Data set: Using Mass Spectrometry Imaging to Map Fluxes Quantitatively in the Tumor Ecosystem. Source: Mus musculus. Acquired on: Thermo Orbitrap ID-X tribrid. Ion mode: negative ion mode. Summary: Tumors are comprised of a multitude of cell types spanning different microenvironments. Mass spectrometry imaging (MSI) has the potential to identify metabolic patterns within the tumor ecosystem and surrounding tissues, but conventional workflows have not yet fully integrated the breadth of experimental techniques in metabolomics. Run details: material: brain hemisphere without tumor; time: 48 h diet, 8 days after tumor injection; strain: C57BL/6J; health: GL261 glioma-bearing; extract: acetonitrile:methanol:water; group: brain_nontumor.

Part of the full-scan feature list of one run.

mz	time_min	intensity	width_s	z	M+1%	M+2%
74.025	4.79	2.5e3	13	-	-	-
234.923	4.79	2.2e3	42	-	-	-
169.054	4.79	2.0e3	11	-	-	-
94.985	4.79	1.7e3	21	-	-	-
95.980	4.82	3.5e4	44	-	-	-
194.906	4.82	2.8e4	10	-	-	-
216.018	4.82	2.5e4	12	-	-	-
96.977	4.82	2.3e4	19	-	-	-
116.072	4.82	2.1e4	6	-	-	-
94.983	4.82	8.9e3	10	-	-	-
174.017	4.82	7.0e3	10	-	-	-
173.957	4.82	5.9e3	19	-	-	-
215.015	4.82	5.2e3	10	-	-	-
455.098	4.82	4.9e3	13	-	-	-
195.906	4.82	4.6e3	32	-	-	-
94.984	4.82	4.4e3	13	-	-	-
103.042	4.82	3.7e3	10	-	-	-
213.008	4.82	3.5e3	10	-	-	-
214.011	4.82	2.9e3	10	-	-	-
211.001	4.82	2.6e3	12	-	-	-
134.973	4.82	2.3e3	40	-	-	-
169.027	4.82	1.7e3	8	-	-	-
76.969	4.86	3.7e4	19	-	-	-
89.023	4.86	1.3e4	13	-	-	-
154.945	4.86	9.4e3	11	-	-	-
187.019	4.86	7.1e3	6	-	-	-
292.892	4.86	6.8e3	36	-	-	-
95.979	4.86	4.9e3	42	-	-	-
156.077	4.86	4.7e3	10	-	-	-
116.927	4.86	4.5e3	15	-	-	-
93.001	4.86	4.0e3	8	-	-	-
96.976	4.86	3.6e3	36	-	-	-
396.865	4.86	3.4e3	50	1	39	-
258.921	4.86	2.7e3	57	-	-	-
255.228	4.86	2.4e3	15	-	-	-
172.955	4.89	1.0e4	8	-	-	-
336.899	4.89	9.8e3	57	1	27	13
147.028	4.89	6.8e3	17	-	-	-
310.902	4.89	5.5e3	38	-	-	-
474.843	4.89	4.5e3	32	-	-	-
